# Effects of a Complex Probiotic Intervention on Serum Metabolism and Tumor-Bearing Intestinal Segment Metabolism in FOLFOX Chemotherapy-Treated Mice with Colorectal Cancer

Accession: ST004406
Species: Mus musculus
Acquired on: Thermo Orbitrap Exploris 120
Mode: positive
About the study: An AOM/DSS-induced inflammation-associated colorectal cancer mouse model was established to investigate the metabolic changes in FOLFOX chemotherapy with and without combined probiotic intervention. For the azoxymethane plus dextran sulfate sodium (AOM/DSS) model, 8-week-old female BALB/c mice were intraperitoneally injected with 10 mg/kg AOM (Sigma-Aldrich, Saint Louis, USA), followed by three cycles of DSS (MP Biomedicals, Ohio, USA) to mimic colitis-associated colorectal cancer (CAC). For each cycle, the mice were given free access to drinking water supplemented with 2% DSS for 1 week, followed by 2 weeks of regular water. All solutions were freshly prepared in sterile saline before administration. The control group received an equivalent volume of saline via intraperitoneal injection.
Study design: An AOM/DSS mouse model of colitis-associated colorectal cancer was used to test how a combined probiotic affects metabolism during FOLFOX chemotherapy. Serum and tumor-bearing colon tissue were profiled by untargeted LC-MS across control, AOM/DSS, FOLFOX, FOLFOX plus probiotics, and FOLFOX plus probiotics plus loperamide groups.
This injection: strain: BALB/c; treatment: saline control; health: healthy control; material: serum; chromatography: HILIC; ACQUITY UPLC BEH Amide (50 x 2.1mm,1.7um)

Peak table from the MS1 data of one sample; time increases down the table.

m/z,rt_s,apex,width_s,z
198.112,216,7.1e4,4,-
151.062,216,6.8e4,13,-
142.086,216,6.2e4,13,-
200.103,216,5.3e4,4,-
217.129,216,3.0e6,3,1
112.087,216,1.5e6,9,1
160.108,216,1.4e6,3,-
74.096,216,8.3e5,79,-
117.066,216,7.3e5,7,1
122.076,216,6.4e5,6,-
279.050,216,5.6e5,3,-
104.107,216,4.4e5,20,-
204.003,216,2.9e5,3,-
224.068,216,2.8e5,3,-
88.022,216,2.6e5,4,-
121.079,216,2.3e5,6,-
170.025,216,2.3e5,4,-
149.042,216,2.1e5,2,-
120.011,216,1.9e5,4,-
95.060,216,1.9e5,8,-
74.006,216,1.2e5,3,-
185.999,216,9.0e4,3,-
192.102,216,9.0e4,3,-
114.077,216,7.4e4,14,-
275.277,216,7.3e4,16,-
570.458,216,7.2e4,17,-
184.108,216,6.2e4,11,-
526.431,216,6.0e4,16,-
252.157,216,5.8e4,13,-
104.071,217,8.0e5,5,-
330.191,217,6.7e5,3,-
86.060,217,2.1e5,4,-
87.044,217,2.1e5,4,-
214.112,217,1.4e5,11,-
182.092,217,5.4e4,12,-
283.175,217,5.1e4,13,-
93.082,218,2.9e6,3,-
92.098,218,2.4e6,3,-
155.045,218,7.0e4,13,-
202.071,218,5.3e4,4,-
174.087,219,9.1e5,8,1
276.155,219,6.3e5,3,-
203.114,219,3.0e5,9,-
216.134,219,2.7e5,4,-
189.123,219,2.2e5,3,-
128.082,219,1.2e5,14,-
209.128,219,1.1e5,4,-
157.061,219,1.0e5,9,-
290.269,219,7.4e4,16,-
164.029,219,5.9e4,10,-
241.155,220,1.6e6,4,1
283.083,220,1.5e6,3,-
244.075,220,1.2e6,3,-
261.102,220,6.2e5,3,-
220.106,220,4.9e5,3,-
231.170,220,4.8e5,3,-
299.057,220,3.7e5,3,-
281.150,220,3.1e5,3,-
184.133,220,2.4e5,6,-
145.108,220,1.9e5,15,-
132.113,220,1.2e5,4,-
115.087,220,1.0e5,7,-
266.173,220,9.8e4,16,-
131.082,220,8.7e4,13,-
145.097,220,8.7e4,12,-
76.039,220,7.9e4,9,-
217.154,220,7.1e4,3,-
365.105,220,6.6e4,6,-
318.191,220,2.6e6,4,1
120.066,220,1.1e6,12,1
166.053,220,5.1e5,8,1
189.160,220,2.1e5,38,-
106.086,220,1.1e5,14,-
257.161,220,8.4e4,5,-
145.061,220,6.9e4,6,-
98.060,220,5.9e4,13,-
272.126,220,5.3e4,4,-
113.071,220,5.2e4,13,-
84.044,221,1.6e6,4,1
297.144,221,3.8e5,3,-
171.113,221,1.4e5,4,-
166.086,221,1.1e5,13,-
186.149,221,1.0e5,5,-
125.107,221,8.6e4,16,-
165.066,221,7.0e4,13,-
175.119,222,2.9e6,7,1
176.128,222,2.0e6,3,-
185.032,222,4.7e5,4,-
262.128,222,4.3e5,3,-
174.149,222,3.5e5,5,-
182.081,222,2.4e5,4,-
253.015,222,2.0e5,5,-
140.118,222,1.3e5,15,-
188.035,222,1.2e5,6,-
213.022,222,1.1e5,5,-
276.196,222,1.0e5,13,-
134.081,222,9.6e4,14,-
137.107,222,9.2e4,15,-
295.025,222,8.2e4,5,-
195.123,222,7.8e4,13,-
379.008,222,7.7e4,5,-
298.000,222,7.4e4,5,-
188.128,222,6.7e4,14,-
110.071,222,6.2e4,13,-
189.135,222,6.1e4,8,-
226.180,222,5.4e4,12,-
203.139,222,5.2e4,6,-
161.128,222,5.2e4,5,-
244.191,222,5.1e4,12,-
169.058,223,2.5e6,5,1
191.040,223,1.1e6,5,-
316.175,223,9.4e5,5,-
101.071,223,4.5e5,6,-
359.124,223,3.4e5,5,-
151.048,223,2.7e5,4,-
190.119,223,2.6e5,26,-
152.032,223,2.5e5,4,-
214.107,223,2.2e5,3,-
148.074,223,1.9e5,5,-
430.162,223,1.4e5,5,-
133.097,223,1.2e5,6,-
375.099,223,1.0e5,5,-
318.986,223,9.1e4,5,-
91.050,223,7.9e4,11,-
96.056,223,6.8e4,13,-
96.044,223,6.0e4,13,-
120.081,223,5.9e4,13,-
259.140,223,5.7e4,6,-
344.228,223,5.6e4,14,-
188.103,223,5.3e4,7,-
132.102,224,9.9e5,4,-
118.086,224,5.5e5,17,-
140.002,224,4.5e5,43,-
98.975,224,9.0e4,16,-
448.143,224,1.6e6,6,1
101.060,224,4.4e5,3,-
165.051,224,1.7e5,101,-
205.086,224,1.1e5,39,-
208.181,224,8.2e4,19,-
622.173,225,2.0e6,4,1
705.245,225,1.5e6,3,-
559.178,225,7.8e5,3,-
161.130,225,6.9e5,3,-
619.194,225,5.9e5,3,-
356.077,225,2.9e5,3,-
98.982,225,2.9e5,3,-
684.203,225,1.8e5,6,-
686.203,225,1.4e5,5,-
70.023,225,1.1e5,3,-
361.087,226,2.8e6,3,1
483.186,226,2.5e6,3,1
521.181,226,2.2e6,3,-
404.131,226,2.1e6,3,1
125.000,226,1.8e6,3,-
530.187,226,1.6e6,3,-
501.197,226,1.5e6,3,-
386.120,226,1.5e6,3,1
384.065,226,1.5e6,3,1
283.110,226,9.5e5,3,-
261.605,226,7.5e5,3,-
240.099,226,7.4e5,3,-
124.997,226,5.4e5,3,-
426.113,226,5.2e5,3,-
403.134,226,4.5e5,3,-
344.073,226,4.5e5,3,-
71.072,226,4.4e5,3,-
98.985,226,4.3e5,3,-
86.095,226,4.1e5,3,-
383.069,226,4.0e5,3,-
185.101,226,3.4e5,3,-
86.097,226,3.1e5,4,-
302.073,226,3.0e5,3,-
385.124,226,2.7e5,4,-
166.063,226,2.6e5,3,-
147.071,226,2.6e5,6,-
198.974,226,2.2e5,3,-
368.109,226,2.2e5,4,-
147.082,226,1.8e5,10,-
540.447,226,1.5e5,5,-
421.132,226,1.3e5,5,-
521.143,226,1.7e6,3,1
189.123,226,1.2e6,3,-
539.154,226,1.1e6,3,-
730.244,226,9.5e5,3,-
473.143,226,8.3e5,3,-
491.153,226,6.9e5,3,-
432.222,226,6.1e5,6,1
365.069,226,4.2e5,6,-
420.100,226,4.1e5,3,-
440.061,226,3.5e5,3,-
360.124,226,3.4e5,5,-
225.100,226,3.2e5,4,-
244.095,226,2.3e5,3,-
608.155,226,2.0e5,3,-
167.010,226,2.0e5,3,-
610.185,226,1.9e5,6,1
236.993,226,1.7e5,4,-
318.077,226,1.6e5,3,-
342.114,226,1.5e5,5,-
464.117,226,1.4e5,5,-
616.227,226,1.4e5,4,-
266.076,227,1.3e6,3,-
188.992,227,9.1e5,3,-
400.196,227,5.4e5,4,-
282.050,227,5.3e5,4,-
416.117,227,3.3e5,6,-
286.151,227,3.1e5,3,-
302.160,228,6.9e5,2,-
191.040,228,6.0e5,8,-
175.108,228,3.0e5,4,-
203.150,228,1.7e5,38,-
98.071,228,1.4e5,67,-
217.155,228,1.2e5,3,-
98.975,228,8.5e4,20,-
526.432,228,7.7e4,42,-
229.155,228,6.8e4,6,-
482.406,228,6.6e4,23,-
304.061,228,6.5e4,11,-
506.278,228,6.4e4,116,-
163.116,228,5.9e4,11,-
212.101,228,5.4e4,6,-
132.054,228,5.0e4,6,-
169.058,228,1.6e6,9,-
84.044,228,1.2e6,11,1
216.063,228,8.1e5,3,-
106.050,228,5.0e5,12,-
185.032,228,3.6e5,9,-
238.045,228,3.4e5,2,-
260.027,228,2.4e5,3,-
430.162,228,2.0e5,16,1
176.092,228,1.5e5,3,-
151.048,228,1.5e5,8,-
152.032,228,1.5e5,7,-
148.074,228,1.4e5,6,-
147.084,228,1.4e5,7,-
288.087,228,1.4e5,19,-
149.080,228,1.2e5,7,-
198.124,228,8.5e4,92,-
402.098,228,8.4e4,16,-
188.035,228,8.2e4,6,-
446.136,228,7.8e4,15,-
171.089,228,7.0e4,8,-
188.082,228,6.8e4,11,-
110.108,228,6.7e4,8,-
207.014,228,6.6e4,8,-
141.066,228,6.5e4,99,-
158.165,228,6.3e4,18,-
253.015,228,6.2e4,6,-
128.082,228,5.6e4,20,-
143.093,228,5.3e4,6,-
477.170,228,5.0e4,4,-
359.125,229,4.8e5,19,-
225.207,229,4.1e5,89,1
172.083,229,2.3e5,4,-
365.105,229,1.8e5,5,-
459.287,229,1.1e5,5,2
141.077,229,1.1e5,20,-
215.139,229,9.6e4,4,-
211.144,229,8.3e4,4,-
85.076,229,7.4e4,19,-
198.112,229,6.6e4,4,-
180.978,229,5.1e4,19,-
188.176,230,9.2e4,39,-
91.050,230,8.8e4,20,-
177.025,230,6.5e4,16,-
290.160,231,2.7e6,2,1
288.144,231,3.8e5,3,-
147.069,231,1.1e5,10,-
190.098,231,7.6e4,20,-
388.118,231,5.4e4,6,-
159.077,232,1.9e6,8,-
220.067,232,3.3e5,8,-
113.082,232,1.8e5,28,-
113.071,232,1.7e5,9,-
127.098,232,6.8e4,20,-
177.101,232,5.9e4,7,-
150.014,232,5.5e4,14,-
288.228,232,5.5e4,3,-
236.041,232,5.3e4,9,-
302.104,232,5.0e4,18,-
214.059,232,7.8e5,7,1
383.204,232,3.0e5,6,1
375.099,232,1.5e5,19,-
155.043,232,6.9e4,12,-
310.154,232,5.3e4,5,-
154.074,233,2.9e6,4,-
148.061,233,2.1e6,5,1
175.072,233,2.1e6,3,1
357.213,233,9.2e5,4,1
136.064,233,3.7e5,4,-
102.055,233,3.4e5,31,-
89.055,233,2.0e5,4,-
220.020,233,1.7e5,5,-
214.006,233,1.3e5,5,-
107.065,233,1.1e5,4,-
192.024,233,9.3e4,5,-
139.062,233,8.6e4,35,-
229.129,233,7.6e4,11,-
96.056,233,7.6e4,20,-
159.088,233,7.3e4,18,-
153.071,233,7.0e4,4,-
157.061,233,6.7e4,40,-
165.066,233,6.1e4,44,-
276.144,234,1.2e6,2,-
309.129,234,2.4e5,6,-
138.974,234,8.5e4,7,-
331.111,234,7.2e4,5,-
189.135,234,7.0e4,18,-
134.081,234,6.4e4,7,-
203.139,235,5.7e5,13,-
176.067,235,4.1e5,3,-
218.125,235,1.7e5,3,-
225.121,235,1.3e5,11,-
156.102,236,7.5e5,3,-
184.073,237,1.2e6,3,-
256.095,237,9.3e5,4,1
278.077,237,5.5e5,4,-
294.051,237,1.9e5,4,-
266.160,237,1.2e5,4,-
429.211,237,1.1e5,19,-
850.065,237,1.1e5,3,-
260.172,237,7.9e4,5,-
457.162,237,7.9e4,11,-
204.143,237,5.8e4,12,-
310.235,237,5.7e4,17,-
241.155,237,5.1e4,12,-
315.087,237,5.0e4,18,-
219.098,239,2.2e5,6,-
144.928,239,1.2e5,19,-
262.982,240,5.9e4,18,-
261.145,241,1.7e6,3,-
263.112,241,3.6e5,3,-
121.069,241,2.4e5,4,-
213.124,241,1.8e5,8,-
285.094,241,1.6e5,3,-
197.140,241,1.5e5,18,-
212.103,241,1.4e5,4,-
242.127,241,1.3e5,3,-
137.107,241,1.1e5,20,-
107.967,241,1.1e5,19,-
286.140,241,2.0e5,5,-
268.141,241,1.2e5,4,-
314.124,241,6.0e4,4,-
308.091,241,5.0e4,3,-
246.145,242,4.5e5,3,-
140.118,242,1.3e5,63,-
252.157,242,6.8e4,17,-
207.098,243,1.9e5,6,-
265.116,243,6.8e4,18,-
227.114,244,1.0e6,3,1
250.178,244,1.8e5,20,-
249.096,244,1.6e5,3,-
301.141,244,1.2e5,20,1
210.088,244,1.0e5,3,-
245.125,244,7.2e4,4,-
316.188,244,6.7e4,18,-
156.077,245,1.5e6,17,-
229.119,245,1.5e6,5,1
122.081,245,5.8e5,19,-
174.135,245,3.7e5,3,-
133.097,245,2.4e5,20,-
266.173,245,1.2e5,19,-
275.135,245,9.7e4,3,-
289.072,245,6.1e4,18,-
205.082,247,1.4e6,5,-
295.096,247,2.4e5,4,-
249.108,247,1.8e5,6,-
231.098,247,1.5e5,3,-
144.982,247,5.3e5,54,-
133.061,247,5.3e5,5,-
144.066,247,3.0e5,36,-
134.045,247,2.3e5,5,-
87.055,247,1.4e5,56,-
88.039,247,8.8e4,6,-
256.094,247,8.0e4,7,-
234.185,247,6.7e4,9,-
116.034,247,5.0e4,4,-
142.939,248,7.2e5,5,-
276.196,248,5.2e5,5,1
137.983,248,3.2e5,3,-
310.176,248,2.8e5,5,1
146.981,248,2.5e5,70,-
158.913,248,1.9e5,4,-
338.342,248,1.7e5,5,1
257.933,248,1.7e5,3,-
220.916,248,1.3e5,4,-
226.180,248,1.2e5,104,-
240.906,248,9.2e4,4,-
191.066,248,8.9e4,5,-
218.975,248,8.2e4,4,-
277.180,248,7.8e4,3,-
407.229,248,7.1e4,37,-
340.865,248,7.0e4,5,-
89.055,248,5.9e4,5,-
82.065,248,5.5e4,45,-
128.071,249,2.2e6,25,1
333.140,249,1.0e6,3,-
242.079,249,3.6e5,6,-
278.862,249,3.0e5,5,-
288.253,249,2.4e5,5,1
